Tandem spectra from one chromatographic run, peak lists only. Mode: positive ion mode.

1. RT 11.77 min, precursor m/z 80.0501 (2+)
mass: 80.0502 53.0394
I: 100 2

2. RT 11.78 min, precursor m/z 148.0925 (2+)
mass: 130.0501 102.0555 84.0451 56.0504
I: 33 30 100 10

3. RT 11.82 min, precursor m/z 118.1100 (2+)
mass: 101.0602 100.0762 83.0498 82.0658 72.0815 59.0500 56.0504 55.0551
I: 100 33 16 3 3 15 39 54

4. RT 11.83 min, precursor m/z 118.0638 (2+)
mass: 101.0602 100.0762 83.0498 82.0658 72.0816 59.0500 56.0504 55.0551
I: 100 34 18 5 4 14 41 57

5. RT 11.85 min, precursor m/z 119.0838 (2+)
mass: 102.0636 101.0795 101.0604 84.0532 83.0692 73.0848 60.0533 59.0500 57.0537 56.0585 56.0504 55.0551
I: 100 34 7 18 4 3 8 8 23 41 14 13

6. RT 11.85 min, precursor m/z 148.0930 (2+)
mass: 148.0966 130.0501 102.0555 84.0451 56.0504
I: 2 33 30 100 8

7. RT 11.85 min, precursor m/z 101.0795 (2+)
mass: 83.0498 59.0500 57.0537 56.0503 55.0551 53.0395
I: 18 31 3 2 100 2

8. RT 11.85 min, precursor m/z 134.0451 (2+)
mass: 153.2866 134.0446 116.0709 116.0346 107.8655 98.0605 88.0399 84.2788 84.2114 80.5094 76.9998 76.9952 74.0244 70.0296
I: 4 8 7 11 4 3 74 3 3 3 3 3 100 5

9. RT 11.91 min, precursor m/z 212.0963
mass: 212.0950 168.0686 166.0498 123.0112 122.0600 96.0449 90.0919 88.0763 72.0816 59.0502 58.0660
I: 100 3 2 6 1 7 5 2 5 1 2

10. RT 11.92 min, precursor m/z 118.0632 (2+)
mass: 101.0602 100.0762 83.0498 82.0659 72.0814 59.0500 56.0504 55.0551
I: 100 34 18 4 3 13 35 53

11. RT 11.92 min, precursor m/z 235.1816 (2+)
mass: 235.1807 86.0971 58.0660
I: 52 100 6

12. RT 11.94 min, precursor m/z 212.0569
mass: 212.0570 168.0682 166.0500 123.0113 122.0606 96.0450 90.0921 88.0765 73.0291 72.0816 59.0501 58.0661
I: 100 7 7 23 3 21 16 7 3 15 3 6

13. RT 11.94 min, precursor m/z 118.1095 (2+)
mass: 101.0603 100.0763 83.0499 82.0659 72.0816 59.0500 56.0504 55.0551
I: 100 33 18 4 3 14 40 55

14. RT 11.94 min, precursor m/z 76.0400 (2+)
mass: 86.3550 77.9351 76.0401 73.5293 73.4676 73.4503 70.4984 70.4803 70.4408 70.4243 67.6687 67.6515 67.5817 67.5627
I: 6 6 100 8 6 7 7 6 6 7 6 6 6 5

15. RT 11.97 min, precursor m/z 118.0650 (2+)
mass: 101.0602 100.0762 83.0498 82.0658 72.0814 59.0500 56.0504 55.0551
I: 100 32 16 4 3 15 37 55

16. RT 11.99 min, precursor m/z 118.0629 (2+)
mass: 101.0602 100.0762 83.0499 82.0658 72.0817 59.0500 56.0504 55.0551
I: 100 29 18 3 4 14 43 57

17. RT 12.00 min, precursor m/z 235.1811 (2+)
mass: 235.1807 86.0972 58.0660
I: 48 100 7

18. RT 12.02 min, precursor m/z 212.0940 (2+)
mass: 212.0951 168.0669 166.0504 123.0113 122.0604 96.0450 90.0920 88.0765 72.0816 59.0499 58.0660
I: 100 1 1 3 1 4 3 3 5 1 5

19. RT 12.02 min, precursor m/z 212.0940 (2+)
mass: 212.0952 168.0676 166.0500 123.0113 96.0449 90.0919 88.0763 72.0816 59.0500 58.0660
I: 100 2 1 3 4 3 3 4 1 4

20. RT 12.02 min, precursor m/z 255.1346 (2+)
mass: 255.1338 130.0864 126.0552 108.0449 84.0815 67.0550 56.0504
I: 88 61 45 15 100 5 4

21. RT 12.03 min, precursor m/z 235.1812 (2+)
mass: 235.1807 86.0971 58.0660
I: 49 100 7

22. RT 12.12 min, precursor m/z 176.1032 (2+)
mass: 176.1043 159.0765 116.0711 115.0870 114.0553 113.0713 112.0399 84.0451 70.0659
I: 7 100 6 11 4 26 3 3 61

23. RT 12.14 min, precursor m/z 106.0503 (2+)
mass: 106.0503 88.0400 70.0295 60.0453
I: 7 16 3 100

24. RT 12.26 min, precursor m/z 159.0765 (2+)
mass: 159.0766 142.1228 116.0709 115.0870 114.0554 113.0714 86.0607 70.0660
I: 32 10 4 8 13 62 3 100

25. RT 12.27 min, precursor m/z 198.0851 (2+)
mass: 198.0850 181.0585 180.0741 155.0792 153.0636 138.0526 91.6197 87.4258 83.4936 83.4842 83.4780 77.9383 76.3811 76.3762
I: 100 26 1 11 27 26 1 1 1 1 1 1 1 1

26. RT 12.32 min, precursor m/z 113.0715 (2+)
mass: 113.0714 107.8770 86.0609 77.4330 70.0659
I: 23 2 5 2 100

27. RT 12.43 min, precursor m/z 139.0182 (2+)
mass: 107.8764 92.9212 92.8197 92.6761 88.4772 86.3589 84.6649 80.7792 77.4576 74.1137 74.0197 68.1249 64.4125 56.9657
I: 15 16 15 16 14 14 14 14 15 14 16 13 15 100

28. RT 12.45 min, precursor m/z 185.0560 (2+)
mass: 168.0293 140.0345 122.0242 94.0293 92.0017
I: 100 22 2 12 2

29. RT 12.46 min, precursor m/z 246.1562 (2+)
mass: 246.1564 229.1300 187.1078 186.1241 175.1192 158.0926 116.0710 115.0871 114.0666 112.0876 84.0810 72.0815 70.0660 60.0566
I: 100 9 4 2 13 4 2 2 3 2 3 1 33 6

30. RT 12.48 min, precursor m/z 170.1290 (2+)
mass: 170.1290 168.0291 153.0742 152.1182 142.0400 140.0346 95.0611 94.0293 88.0764 83.0611 80.8144 71.0614 70.0660 68.0502
I: 100 5 7 10 6 8 35 6 6 34 1 2 2 8

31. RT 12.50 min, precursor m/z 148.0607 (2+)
mass: 148.0607 131.0450 130.0870 130.0502 112.0764 105.0663 102.0556 96.2238 88.0400 86.0609 85.0404 84.0451 59.0614 56.0503
I: 10 19 8 30 3 33 27 2 29 2 11 100 6 8

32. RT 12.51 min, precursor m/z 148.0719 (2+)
mass: 148.0721 131.0453 130.0865 130.0502 112.0763 105.0664 102.0554 88.0400 85.0405 84.0451 76.7105 76.6363 59.0612 56.0504
I: 7 18 10 28 3 45 32 39 12 100 2 2 7 7

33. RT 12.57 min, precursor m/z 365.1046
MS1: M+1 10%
mass: 365.1057 203.0536 84.0817 76.8946
I: 100 2 1 1

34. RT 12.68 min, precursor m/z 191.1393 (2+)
mass: 191.1384 174.1125 173.1285 156.1020 155.1184 130.0653 128.1072 116.0710 110.0968 107.8761 76.0767 74.1119 70.0659 59.0501
I: 23 100 53 23 12 23 52 23 19 2 2 2 95 3

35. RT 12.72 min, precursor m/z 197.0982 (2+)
mass: 197.0973 188.0927 182.0934 179.0872 167.0874 166.0973 166.0794 161.0717 157.0919 152.0826 151.9840 145.0924 80.6909 70.0660
I: 2 28 4 13 100 6 2 2 4 8 5 15 2 13

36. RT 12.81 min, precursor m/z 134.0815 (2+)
mass: 134.0810 121.7776 117.0547 116.0712 99.0447 98.0606 88.0401 77.2014 74.0246 73.9308 71.0500 70.0658 56.0505 55.0188
I: 42 9 20 40 12 100 23 9 30 9 26 13 26 14

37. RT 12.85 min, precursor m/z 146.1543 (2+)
mass: 153.6216 146.1541 131.7013 87.8806 87.8752 87.0806 83.9486 83.9405 83.9355 83.9308 80.2705 76.8098 69.0707 60.0816
I: 1 100 1 1 1 1 1 1 1 1 1 1 10 18

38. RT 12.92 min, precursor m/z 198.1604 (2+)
mass: 198.1603 168.0891 114.0919 92.6775 85.0767 84.5554 84.4467 80.7367 80.7313 80.7129 77.2610 77.2433 72.0815 70.6887
I: 100 1 4 1 13 1 1 1 1 1 1 1 7 1

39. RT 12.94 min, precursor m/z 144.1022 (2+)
mass: 144.1020 126.0915 109.0652 96.2246 83.7583 81.0706 80.0806 80.0740 80.0495 79.0551 76.6347 76.6102 58.9363 56.0500
I: 100 10 10 1 1 21 1 1 1 6 1 1 1 1

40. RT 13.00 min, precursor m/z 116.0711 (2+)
mass: 116.0709 70.9381 70.0659
I: 30 2 100

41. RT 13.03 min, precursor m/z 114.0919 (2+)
mass: 132.0173 114.0917 97.0654 96.2249 96.0810 84.0380 80.3939 79.0548 76.9260 76.9210 76.8909 70.6020 69.0706 68.0503
I: 1 100 2 2 4 2 1 6 2 1 2 1 5 2

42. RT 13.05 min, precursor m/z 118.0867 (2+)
mass: 118.0866 101.0602 100.0763 83.0499 82.0661 72.0816 59.0500 56.0504 55.0551
I: 32 100 38 16 6 76 13 39 67

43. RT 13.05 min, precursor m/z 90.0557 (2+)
mass: 107.8781 100.6623 90.0557 86.9403 83.1862 79.5297 79.3581 77.9401 76.1082 76.0262 75.9609 75.9478 72.9032 72.0815
I: 10 11 48 15 16 10 11 13 15 10 12 12 11 100

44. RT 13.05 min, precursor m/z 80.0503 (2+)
mass: 80.0503 53.0396
I: 100 1

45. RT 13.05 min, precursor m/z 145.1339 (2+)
mass: 152.9621 152.9493 128.1073 127.0947 121.9665 110.0685 83.8345 83.8156 82.0739 80.1509 80.1459 76.6997 76.6554 70.6956
I: 4 4 100 4 12 12 4 4 19 4 4 4 5 4

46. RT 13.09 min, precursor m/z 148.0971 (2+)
mass: 148.0971 132.4536 130.0869 130.0507 113.0609 112.0762 102.0558 94.0661 86.0610 84.0451 83.6834 68.0505 67.0552 56.0506
I: 100 4 14 13 4 11 14 10 11 39 4 9 9 9

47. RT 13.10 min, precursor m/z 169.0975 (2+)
mass: 169.0972 152.0708 141.0379 140.0341 134.0603 124.0762 95.0328 94.0294
I: 19 100 19 2 40 2 8 2

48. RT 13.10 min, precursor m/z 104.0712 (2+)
mass: 112.2258 104.0712 87.6460 87.0448 86.0609 83.7071 80.0272 80.0080 77.9428 76.5849 76.5672 73.3647 68.0506 58.0661
I: 9 100 10 10 46 11 11 10 10 10 11 10 15 46

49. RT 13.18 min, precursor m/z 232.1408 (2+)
mass: 232.1405 215.1138 197.1046 175.1193 173.0925 172.1088 158.0921 116.0709 115.0872 112.0873 100.0510 71.0498 70.0659 60.0564
I: 100 11 2 6 6 4 7 6 3 4 7 2 29 5

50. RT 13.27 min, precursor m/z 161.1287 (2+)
mass: 161.1286 143.1181 131.6441 126.0916 104.0713 100.0760 96.2237 86.0608 84.0815 77.9408 72.0814 67.0551 58.0660 56.0504
I: 77 10 3 65 12 3 2 3 100 3 3 3 58 4

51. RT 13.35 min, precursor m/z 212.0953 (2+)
mass: 212.0952 168.0691 123.0111 90.0919 88.0765 72.0815 59.0501 58.0660
I: 100 1 3 2 1 5 1 5

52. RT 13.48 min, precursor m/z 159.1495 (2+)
mass: 159.1492 142.1229 142.0873 128.1068 118.0867 100.1126 100.0762 86.0971 86.0606 73.9977 72.0815 70.0658 69.0706 57.0344
I: 100 80 4 2 2 6 3 64 7 2 25 3 6 2

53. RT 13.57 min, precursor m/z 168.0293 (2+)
mass: 168.0292 140.0343 122.0242 94.0293 78.0346 66.0346 56.0503
I: 100 48 4 23 2 3 2

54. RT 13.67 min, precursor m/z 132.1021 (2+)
mass: 132.1033 121.7789 86.0971 84.3250 77.1548 77.1495 77.1449 77.1229 69.0708 58.9324
I: 7 2 100 2 2 2 2 2 3 2

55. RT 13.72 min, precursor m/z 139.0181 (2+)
mass: 154.1292 107.8802 107.4341 96.2247 84.2309 80.5322 80.0885 77.9445 77.3216 77.0954 77.0721 73.9570 70.6968 56.9656
I: 13 12 12 14 12 12 13 13 15 11 11 12 13 100

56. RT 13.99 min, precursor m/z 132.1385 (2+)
mass: 132.1384 107.8768 86.0971 84.3646 80.6439 80.6208 77.2045 77.1982 77.1856 77.1323 73.0655 69.0705 60.0816 55.0551
I: 100 1 56 1 2 2 1 1 2 2 12 5 39 16

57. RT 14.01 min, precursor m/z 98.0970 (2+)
mass: 98.0970 96.0814 77.9397 77.1063 77.0948 77.0475 77.0361 73.8586 73.7694 70.7979 70.7503 70.6937 56.9657 56.0504
I: 100 6 1 1 1 1 1 1 1 1 1 1 4 6

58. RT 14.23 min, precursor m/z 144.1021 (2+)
mass: 144.1020 127.0757 126.0916 109.0651 107.8862 91.0550 84.2991 84.0813 81.0706 79.0550 77.1294 73.8850 67.0550 56.0504
I: 100 2 9 8 1 1 1 1 22 6 1 1 1 1

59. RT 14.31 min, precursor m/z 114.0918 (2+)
mass: 114.0918 97.0656 96.0814 86.0609 79.0551 77.9446 77.0613 76.9493 73.8162 70.7762 70.7718 69.0707 68.0503 65.2257
I: 100 2 5 2 6 1 2 1 2 1 1 4 2 1

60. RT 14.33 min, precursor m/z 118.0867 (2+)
mass: 118.0866 101.0602 100.0764 83.3021 83.0498 72.0816 59.0500 56.0504 55.0551
I: 20 56 19 2 8 100 8 19 37

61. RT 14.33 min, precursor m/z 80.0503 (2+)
mass: 80.0503 53.0395
I: 100 2

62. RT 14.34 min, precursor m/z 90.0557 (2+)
mass: 108.8587 107.8770 90.0557 86.9746 83.0407 82.9519 82.9417 79.2966 75.8910 75.8866 75.8533 72.0817 64.4135 54.1255
I: 13 13 17 11 11 11 13 13 13 11 12 100 14 11

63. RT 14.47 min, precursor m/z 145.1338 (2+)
mass: 159.0516 145.1338 128.1072 121.9667 101.1067 96.2163 86.0970 86.0608 83.5984 79.8930 76.4675 73.2357 72.0816 58.9310
I: 5 35 100 16 5 5 6 6 5 5 5 5 47 5

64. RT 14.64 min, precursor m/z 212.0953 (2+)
mass: 212.0953 195.1476 195.1130 168.0686 123.0113 98.0972 98.0605 90.0920 88.0765 72.0816 70.0658 59.0500 58.0660
I: 100 1 5 1 3 1 1 3 1 5 1 1 4

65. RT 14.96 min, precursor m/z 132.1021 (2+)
mass: 132.1022 91.3267 86.0971 83.1439 79.5792 79.4918 76.1339 76.1216 76.0757 72.9661 72.9355 72.8748 69.0707 58.9362
I: 9 3 100 2 3 2 2 3 2 3 2 2 8 2

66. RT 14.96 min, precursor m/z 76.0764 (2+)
mass: 91.0714 82.9835 76.0766 59.0501 58.0660
I: 2 3 7 3 100

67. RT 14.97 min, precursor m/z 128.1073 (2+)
mass: 128.1072 100.0392 90.7734 86.0971 82.7370 82.0656 79.1340 75.6783 72.4935 72.0453 69.0707 64.4146 60.0453 55.0553
I: 100 4 3 55 3 18 4 5 4 15 39 4 14 4

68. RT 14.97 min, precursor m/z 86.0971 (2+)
mass: 96.2253 86.0971 83.6342 76.5473 76.5196 76.4652 76.4607 73.2677 73.2430 70.2960 70.2757 70.2709 70.2239 69.0707
I: 2 100 2 2 3 2 2 2 2 2 2 2 2 12

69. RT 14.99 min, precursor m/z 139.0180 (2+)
mass: 121.7829 88.3467 84.3759 80.6672 80.6145 77.2592 77.1980 77.1932 73.9477 73.9433 73.9160 70.8983 70.8938 56.9657
I: 17 17 15 14 12 12 21 12 14 15 14 13 12 100

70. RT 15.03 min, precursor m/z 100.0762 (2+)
mass: 100.0763 91.9444 86.3645 83.0862 76.9088 73.7017 72.0819 72.0452 70.6343 58.9363 58.0661 58.0298 56.0503 55.0552
I: 100 1 2 8 2 1 2 5 1 2 7 1 10 2

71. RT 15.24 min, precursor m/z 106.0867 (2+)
mass: 121.7848 106.0866 96.2293 89.0428 88.0763 86.3648 77.0903 77.0729 73.8307 71.0500 70.7845 70.0658 67.9271 60.0454
I: 7 69 7 21 77 8 7 9 9 100 8 68 7 8

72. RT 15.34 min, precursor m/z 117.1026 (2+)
mass: 117.1036 100.0763 86.3531 84.2898 80.6112 77.1422 77.1208 77.1060 77.0822 77.0608 77.0548 72.0456 64.4087 58.0664
I: 4 100 2 2 2 2 2 2 3 2 3 3 2 4

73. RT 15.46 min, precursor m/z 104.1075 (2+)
mass: 104.1075 91.6576 87.4728 86.0971 86.0605 83.5558 83.5461 83.5141 79.8435 76.4664 76.4377 76.4096 60.0816 58.0661
I: 100 1 1 1 1 1 1 1 1 1 1 1 22 4

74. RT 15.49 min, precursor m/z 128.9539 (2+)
mass: 128.9537 107.2472 101.9556 96.2181 88.2279 88.1930 84.1642 80.5662 80.5596 77.1357 77.0914 77.0689 77.0351 62.9826
I: 100 3 3 3 3 3 3 3 4 3 3 3 4 18

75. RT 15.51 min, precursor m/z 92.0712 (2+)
mass: 96.2180 92.0711 86.3570 84.2164 84.0485 77.9367 77.0916 77.0547 76.9275 74.0608 73.6943 73.6899 60.2074 56.0504
I: 8 100 7 6 6 6 6 8 6 74 7 6 6 51

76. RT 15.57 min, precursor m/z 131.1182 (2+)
mass: 131.1181 114.0918 92.5053 88.1252 84.3355 84.3126 84.2837 84.1875 80.6052 73.8882 72.0816 72.0453 70.6919 54.1229
I: 29 100 4 3 3 3 3 3 3 4 67 14 3 3

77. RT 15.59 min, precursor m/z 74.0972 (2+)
mass: 86.3621 83.5771 83.3460 79.9049 79.8983 76.4912 76.4683 76.4635 76.4409 74.0972 67.3841 56.0504 54.6406 54.1255
I: 1 1 1 1 1 1 1 1 1 100 1 3 1 1

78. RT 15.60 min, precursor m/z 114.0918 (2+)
mass: 114.0917 107.8730 96.0813 95.8819 83.0918 83.0851 79.0548 76.0956 76.0735 72.8154 72.0818 69.0707 58.9340 55.0550
I: 100 1 6 1 1 1 7 1 1 1 4 5 1 1

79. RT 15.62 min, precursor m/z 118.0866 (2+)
mass: 118.0867 107.8745 101.0792 101.0603 100.0764 96.2197 87.3721 83.0500 82.0660 76.1446 72.0815 59.0502 56.0503 55.0551
I: 13 3 14 41 19 2 2 4 2 2 100 7 15 32

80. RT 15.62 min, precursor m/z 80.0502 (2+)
mass: 80.0502 53.0395
I: 100 2

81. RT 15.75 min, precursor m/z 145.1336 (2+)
mass: 145.1340 128.1071 121.9663 107.8675 86.3561 86.0971 77.2056 77.0367 72.0453 70.7146 69.0708 60.0453 59.0740 58.0659
I: 78 75 7 4 5 100 4 4 10 4 11 5 5 21

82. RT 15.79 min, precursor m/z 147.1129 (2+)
mass: 147.1127 138.5546 132.2855 130.0865 112.0762 101.1273 101.1190 96.2216 83.4199 79.9410 79.9201 76.3700 70.4216 70.0296
I: 3 4 4 100 4 4 3 5 3 4 3 3 3 6

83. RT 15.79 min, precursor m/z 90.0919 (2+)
mass: 90.0920 80.0784 76.5959 73.4508 73.4037 73.3740 73.0655 72.0815 70.4194 70.3611 67.5716 67.5528 57.0583 55.0551
I: 21 2 2 2 2 3 14 100 2 2 2 2 8 39

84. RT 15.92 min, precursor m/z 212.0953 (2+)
mass: 212.0953 195.1138 168.0691 123.0114 90.0921 88.0763 72.0816 59.0500 58.0660
I: 100 1 1 3 3 2 5 1 6

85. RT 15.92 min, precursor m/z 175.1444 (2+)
mass: 175.1442 158.1179 130.1228 130.0865 116.0710 84.0815 70.0659 67.0551 60.0817 56.0504
I: 100 5 14 66 19 100 20 3 7 3

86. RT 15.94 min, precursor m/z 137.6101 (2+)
mass: 137.6100 118.0862 114.6075 86.3584 84.0815 80.5149 77.0117 60.0817 59.0738 58.0660
I: 100 1 71 2 7 1 2 2 12 47

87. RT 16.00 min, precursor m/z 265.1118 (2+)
mass: 265.1118 144.0479 122.0716 113.0295 81.0454
I: 5 31 100 3 14

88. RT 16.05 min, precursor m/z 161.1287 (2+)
mass: 161.1288 144.1020 143.1181 126.0917 102.0919 98.0971 85.0655 84.0815 77.1799 77.1641 77.1555 72.0817 67.0551 56.0504
I: 12 63 100 61 39 3 19 76 3 3 3 11 10 5

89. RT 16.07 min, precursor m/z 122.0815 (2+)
mass: 122.0816 104.0711 88.2436 87.0451 86.0607 84.3191 81.0455 80.6512 77.1821 77.0427 69.0343 68.0502 61.0292 58.0660
I: 100 71 5 17 46 5 44 5 5 5 26 22 7 9

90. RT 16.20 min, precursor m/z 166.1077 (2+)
mass: 166.1077 148.0971 131.0704 120.0810 113.0603 112.0762 103.0547 95.0496 85.0656 77.9422 71.0499 67.0550 60.0452 56.0503
I: 100 42 10 72 16 5 11 16 4 5 12 24 5 5

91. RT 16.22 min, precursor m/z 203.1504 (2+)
mass: 203.1505 172.1082 158.1290 133.0974 129.1390 116.0710 115.0869 112.1121 88.0876 72.0815 71.0612 70.0659
I: 100 32 8 17 3 28 9 2 13 3 24 60

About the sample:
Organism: Homo sapiens
Acquired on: Thermo Q Exactive HF hybrid Orbitrap
Preparation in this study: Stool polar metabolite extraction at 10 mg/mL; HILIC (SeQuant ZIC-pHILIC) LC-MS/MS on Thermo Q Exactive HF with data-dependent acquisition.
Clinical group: not peanut allergic (tolerant)
Material: feces
Run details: chromatography: HILIC; SeQuant ZIC-pHILIC (150 x 2.1 mm,5um); allergic infant: Tolerant 8 yrs
Study: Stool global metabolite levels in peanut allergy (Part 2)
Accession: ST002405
